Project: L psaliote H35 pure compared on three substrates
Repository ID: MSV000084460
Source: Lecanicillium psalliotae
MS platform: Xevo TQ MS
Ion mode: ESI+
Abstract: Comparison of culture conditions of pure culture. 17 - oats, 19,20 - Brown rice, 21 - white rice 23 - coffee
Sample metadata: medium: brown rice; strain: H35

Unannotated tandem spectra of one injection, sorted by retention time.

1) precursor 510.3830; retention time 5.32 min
strong (>30%): 480.1604 495.0963 481.1642 493.2578 492.2408 496.2367 411.1490 481.2251 379.0931 480.3355 453.1722 482.3279 397.1889 410.1816 442.1891 481.2439 426.1275 195.1089
medium (5-30%): 494.2313 495.2133

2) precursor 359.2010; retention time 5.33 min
strong (>30%): 318.0583 326.1073 314.2682 340.3201 302.1886 342.2568 332.1129 290.0641 296.2542 278.2397 344.2288 340.1594
medium (5-30%): 340.1102 283.2648 344.1054 344.1230 342.1046 284.1107 298.1053

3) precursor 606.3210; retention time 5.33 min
strong (>30%): 334.1644 588.3990 342.2649 296.2580
medium (5-30%): 315.1242 589.4070 335.1598 606.3181 314.2675 335.1767 266.2491 362.0995 564.2107 575.2808 589.2055 588.3250 189.0912 589.3324 451.1655 571.3049 381.1074 316.1519 436.1729 495.0867 278.2473 489.2019 100.0385 421.1435 577.2141 343.2359

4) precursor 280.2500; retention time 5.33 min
strong (>30%): 201.0442 164.1067 180.1060
medium (5-30%): 253.0839 239.0776 81.0679 264.2659 180.0944 95.0864 196.0491 173.0523 252.2758 240.2676 202.0448 225.1055

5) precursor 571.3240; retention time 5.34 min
strong (>30%): 553.2906 554.2944 457.2341
medium (5-30%): 454.1863 468.2035 340.1196 419.1461 323.0927 354.1332 458.2360 295.0976 469.2065 555.2960 433.1652 436.1799 391.1545 455.1919 408.1801 405.1723 337.1048 440.2113 450.1916 426.1912 536.2697 422.1942 309.1111
weak (<5%): 420.1541 375.1566 365.1741 418.1655 535.2805 341.1175 439.2219 451.1821 355.1329 373.1401

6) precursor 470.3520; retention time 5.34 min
strong (>30%): 452.3525 310.1431
medium (5-30%): 426.3362 311.1464 453.3624 428.3025 397.1786 452.2977 324.1418 142.0869 410.2898 364.2891 322.2742 342.2172 453.3435 284.0922 338.1349 406.2901 427.3410 250.1062 382.2973 408.1898 453.2995 364.2738 407.3005 429.3045 368.2746 279.1132 454.3547 325.1448

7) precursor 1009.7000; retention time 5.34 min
strong (>30%): 346.3277
medium (5-30%): 979.5007 702.3535 526.6831 897.4842 572.2544 749.3100 692.2864 808.4804 387.1241 807.2612 209.1330 161.1001

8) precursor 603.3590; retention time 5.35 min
strong (>30%): 588.4024 334.1652 486.2130 585.3195 315.1194 571.2997 587.3009 154.0863 586.2938 585.3532 143.0760
medium (5-30%): 342.2602 474.1249 419.1644 358.2332 507.2204 572.2903 296.2578 586.3270 603.3649 445.2471 487.2329 486.1860 427.2398 248.1721 169.1057 243.2270 498.3777 468.1996 470.2315 233.1144 432.2518 488.2207

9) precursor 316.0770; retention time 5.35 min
strong (>30%): 232.0981 235.0231 299.0585 301.0224 260.0590 298.1053 136.1108 302.0287
medium (5-30%): 288.1208 271.0843 300.0551 233.0987 236.0888 290.0656 270.1074 297.0374 261.0580 256.0225 291.0815 289.0403 274.0700 188.1040 232.0657

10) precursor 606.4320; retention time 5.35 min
strong (>30%): 493.2332 588.3961 334.1638 315.1222
medium (5-30%): 342.2675 574.2759 362.1072 337.1554 590.4100 589.3906 541.1631 380.1096 424.1313 476.2022 376.1396 296.2587 406.1286 491.2128 220.1335 589.4154 494.2283 356.1114 488.2338 202.0045 488.2687

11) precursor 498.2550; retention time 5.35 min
strong (>30%): 354.1688 498.2578 440.3347
medium (5-30%): 391.1291 355.1747 433.1424 385.3425 236.1485 312.1272 482.3474 311.1133 466.1773 381.1761 480.3689 434.1351 465.1702 410.3289 405.1427 462.3542 398.1525 395.1987 380.1369 356.1786 480.1508 382.1834

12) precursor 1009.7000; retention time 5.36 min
strong (>30%): 346.3064 841.3235 195.0908 362.1902 807.3049 508.1736 728.3126 906.2798 538.1819 232.1354 314.3134 991.5049 991.3256 593.1728 975.4736 951.3779 589.3363 346.3457 992.4813 892.2515 834.2213 634.2522 482.3469 793.3324 513.2135 641.9849 270.2780 378.1060 325.2317 529.1483 819.2833 650.1924 612.1993 409.1468 994.3892 661.2047

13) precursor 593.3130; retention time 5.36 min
strong (>30%): 574.3900 464.2047 575.3820 367.1395 462.1106 320.1476 374.2445 520.2693 349.1801 394.1232 422.1991 536.1916 334.1704 182.1270 436.2199 492.2318 577.2713 183.1548 576.3550 434.2451 334.1511 575.2739 479.1385 574.3580 576.2799 309.1775 408.1393
medium (5-30%): 417.2608 561.2983 406.1660

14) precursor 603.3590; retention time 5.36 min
strong (>30%): 486.2100 588.3876 588.4096 586.3151 585.3078 493.2236
medium (5-30%): 168.1050 586.3643 472.2415 315.1251 334.1577 489.2832 178.0789 306.1402 428.1920 572.2725 560.2027 587.3192 358.2359 373.1149 472.2258

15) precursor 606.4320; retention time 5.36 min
strong (>30%): 493.2319 588.4005 305.1373
medium (5-30%): 494.2333 334.1610 589.2885 589.4016 415.1452 406.1283 588.3402 315.1285 564.2880 476.1992 424.1412 437.1683 231.1017 335.1718 245.1156 546.2148 590.2957 558.2350 446.3210 560.2144 362.1024 337.2316

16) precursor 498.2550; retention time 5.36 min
strong (>30%): 354.1697 312.1208
medium (5-30%): 355.1743 433.1389 368.1883 381.1834 311.1168 391.1313 480.2446 480.3705 313.1141 465.1597 380.1474 385.3414 482.3373 356.1812 434.1417 481.2626 236.1498 440.3366 352.1540 286.0280 349.1175 405.1476

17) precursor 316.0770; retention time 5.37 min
strong (>30%): 275.1994 219.1377
medium (5-30%): 147.0793 299.0375 299.0559 271.2897 301.0178 297.0382 232.0867 201.1326 260.1655 299.0741 298.2045 274.2188 298.0431 297.0728 231.0552 234.1159 298.0694 274.0808 230.0867

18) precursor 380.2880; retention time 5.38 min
strong (>30%): 362.3063
medium (5-30%): 363.3105 350.3058 302.2835 320.2590 182.1145 142.0847 347.1946 319.2036 351.3113 180.1030 208.1324 320.2959 337.1049
weak (<5%): 184.0999 194.1177 351.1032 364.3077 278.2486 81.0717 265.1266 296.2573 281.0466

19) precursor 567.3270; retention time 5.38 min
strong (>30%): 271.1329 450.1933 201.0545 451.1937
medium (5-30%): 154.0868 180.0662 297.1123 370.2403 354.2079 349.1737 432.1826 253.1220 549.3112 553.2906 272.1387 202.0545 549.2769 433.1805 337.1122 452.2156 533.2755 339.1262 355.2134 410.2287 388.2490 211.0773 298.1125 371.2424 550.2968 414.2264 180.1055 330.2039 346.1253 552.3081 551.2814 118.1215

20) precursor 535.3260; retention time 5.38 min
strong (>30%): 439.2590 421.2490 517.3066 440.2645
medium (5-30%): 192.1019 422.2495 518.3088 436.2118 349.1780 396.2181 507.3199 370.2381 356.2238 300.1592 260.1636 180.1035 460.2336 449.2425 461.2414 521.1113 478.2454 248.1667 340.1533 443.1299
weak (<5%): 397.2463 380.1520 453.0851 479.2465 441.2591 508.3218 138.0548 519.2898 357.2250 338.2104 425.1238 350.1750

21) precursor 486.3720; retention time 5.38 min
strong (>30%): 486.3769
medium (5-30%): 399.3226 468.3398 470.3543 445.2288 469.3469 444.2141
weak (<5%): 426.3283 373.1293 471.2334 337.2671 156.1003 420.1439 378.0963 440.3362 264.1222 428.3057 400.2572 315.1194 450.3384 470.3691 354.2609 409.3098 471.3584

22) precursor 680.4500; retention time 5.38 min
strong (>30%): 430.1484 550.3045 268.2990 680.4410 387.1252 412.1427
medium (5-30%): 662.3671 388.1398 620.3698 269.3015 620.3472 286.3152 663.2441 431.1516 663.3600 663.2114 606.2200 664.3923 414.1236 466.1591 662.2531 583.2223 390.2250 621.3530 664.3564 600.4000 413.1468 544.3625 568.1441 405.0990 463.1514 565.3212 665.3796 376.2553 651.2610

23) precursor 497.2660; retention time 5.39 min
strong (>30%): 466.3358 480.2365 236.1487 478.2214 354.1640 470.2143 480.3682 398.1705 467.3304 482.2432 480.2780 402.1985 438.1999 246.1475 267.1377 479.2365 479.2728 384.1473 428.1960 261.1772 372.1406 248.1637 313.1120 270.1447

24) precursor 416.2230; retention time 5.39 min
strong (>30%): 273.1465 376.2423
medium (5-30%): 119.0870 400.2672 398.1673 332.1357 262.1064 401.1167 384.2021 319.1936 344.1096 302.1379 203.1070 254.0526 101.0605 293.0853 301.1474 231.1046 384.2212 372.2831 313.1060

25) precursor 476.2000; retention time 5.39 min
strong (>30%): 476.2062
medium (5-30%): 434.1610 433.1518 337.1830 435.1628 360.1773 422.1547 315.0941 392.1364 417.1594 416.1517
weak (<5%): 257.1255 297.1492 350.1458 419.1388 399.1455 400.1716 401.1137 451.1189 311.1734 448.0976 431.1525

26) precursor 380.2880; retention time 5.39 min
strong (>30%): 320.2569 362.3039 278.2462 366.2639 296.2550
medium (5-30%): 350.3067 342.2634 306.1267 341.1749 301.0249 351.1183 268.1851 338.2680 324.1270 363.3120 289.2266 352.1168

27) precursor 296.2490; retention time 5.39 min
strong (>30%): 195.0561 278.2475 251.1171 279.1148
medium (5-30%): 279.2486 281.0439 213.1310 269.1332 224.1079 281.0248 281.0836 254.2840 227.1049 240.0775 225.1133 229.0113 282.2812 236.1022 256.1887 271.0583 279.0661 278.1180

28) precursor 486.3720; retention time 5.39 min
strong (>30%): 468.3471 469.3507
medium (5-30%): 399.3263 470.3592 420.1417 428.2990 399.3002 378.1025 427.2969 373.1214 337.2713
weak (<5%): 470.3137 450.3356 382.2966 429.1055 358.1594 440.3416 403.1867 445.2325 468.2697 315.1219 410.2867 419.1092 409.3066 429.2976

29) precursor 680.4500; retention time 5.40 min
strong (>30%): 430.1465 620.3644 412.1408
medium (5-30%): 387.1352 431.1514 550.2997 462.1532 621.3387 388.1367 621.3702 680.4479 268.3002 413.1442 647.2130 490.1496 585.1677 618.1324 222.0852 649.2363 491.1480 444.2003 476.1448 410.1612
weak (<5%): 432.1510 494.1810 529.1130 563.1558 536.2978 469.2012 662.2876 651.3391 286.3129 382.2366 480.1770

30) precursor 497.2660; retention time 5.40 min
strong (>30%): 466.3282 480.2377 411.1968 236.1540 369.1686
medium (5-30%): 246.1478 402.1884 481.2269 483.1970 397.2040 410.1945 467.3289 404.2093 397.1346 313.1063 302.1015 379.1397 260.1669 478.2242 479.2020 440.3174 480.3703 463.2697 354.1641 481.2936 399.1386

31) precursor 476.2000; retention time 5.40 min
strong (>30%): 476.2060
medium (5-30%): 437.1923 337.1810 434.1673 434.1425 417.1449 448.1043 458.1912 390.0986 422.1634 306.1302 339.1221 460.3733 445.9306 332.1507 433.1427 334.1160

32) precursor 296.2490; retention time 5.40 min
strong (>30%): 278.2480 195.0550 279.1150
medium (5-30%): 251.1223 279.1010 280.1827 277.0745 280.2572 253.0498 235.1447 271.0232 281.0806 268.0741 181.0980 251.1054 81.0709 269.1242 280.1138

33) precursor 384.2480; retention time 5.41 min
strong (>30%): 320.2593 278.2485 296.2588 366.2648
medium (5-30%): 342.2639 321.2630 279.2500 338.2695 297.2628 322.2712 367.2679 324.2532 308.2581 280.2638 266.2489 307.2292 314.2692 343.2696 133.1018 306.2451 306.1229 243.2121
weak (<5%): 336.2530 289.2166 338.1501 113.0968 339.2684 309.2617 255.2336 298.2704 105.0703 261.2240 271.2061 131.0846 325.2385 241.2165

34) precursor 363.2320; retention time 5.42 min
strong (>30%): 278.2476 320.2581
medium (5-30%): 306.1226 262.1788 234.1850 296.2581 279.2496 306.2431 338.1500 321.2597 324.2534 248.1646 243.2097 133.1010 295.1294 346.2404 261.1598 280.2549
weak (<5%): 263.1876 288.2254 246.1509 220.1687 181.1599 239.0792 260.1663 278.1735 264.1540 109.0648

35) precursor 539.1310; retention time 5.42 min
strong (>30%): 521.1071 522.1081
medium (5-30%): 409.0906 142.1214 437.0794 340.3199
weak (<5%): 449.1090 447.1095 523.1256 427.0990 465.0992 493.1209 424.2188 523.0949 421.1303 438.2338 337.2784 524.3663 437.0533 522.3000 521.3124 455.1407 435.1456 455.0854 523.3112 495.1234 482.2553 441.2809 449.1299 523.2765

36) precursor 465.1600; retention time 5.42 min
strong (>30%): 184.0735 450.3348 353.0992
medium (5-30%): 450.2756 450.3065 449.2738 449.1594 372.1790 297.1157 405.1599 450.1978 315.1224 446.1943 294.1420 418.3120 104.1094 423.1699 451.1687 325.1031 308.1448 447.1465 448.2877 426.3243 295.0958 350.1167

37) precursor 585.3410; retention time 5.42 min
strong (>30%): 566.3098 567.3122
medium (5-30%): 168.1005 468.2029 568.3170 469.2007 248.0902
weak (<5%): 304.1849 467.1944 569.2946 189.0892 568.2244 169.1020 100.1131 570.3332 414.2232 330.1991 273.1107 232.0784 468.1442 554.2869 247.0804 496.2229 245.1088 142.1209 566.3640 569.3326 318.2395 570.2933

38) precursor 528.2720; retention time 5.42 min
strong (>30%): 468.3350 512.2672 510.3319 441.1927 510.1952 482.3483 483.2876 514.3616 510.2647 510.2464 386.1915 513.2629 468.2709 511.2140 422.3314 511.2867 468.3557 511.2487
medium (5-30%): 390.1429 484.3600 412.1762 510.3676 384.1848 368.1634 384.1591 510.4016 342.1403 513.2906 510.2194

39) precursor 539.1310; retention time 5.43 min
strong (>30%): 521.1073
medium (5-30%): 522.1081 142.1225 411.3103 409.0889 337.2762 521.2894 469.1152 301.1748 455.1033 478.2288 521.3688 521.2589
weak (<5%): 441.2094 539.1243 435.1338 436.1497 328.1205 340.3247 383.1961 412.3283 520.2820 464.2072 274.1479 465.0711 482.2529 438.2289 242.1108 495.1216 410.1969 477.1249

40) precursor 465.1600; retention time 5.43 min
strong (>30%): 184.0733 279.1104 353.1025 450.3366
medium (5-30%): 308.1390 450.3044 394.1836 450.2781 449.2765 321.1974 353.1418 354.1287 280.1036 205.0133 408.3073 380.2165 394.0987 326.1247 372.1924 349.0689 202.1202 104.1070 249.1924 364.1964
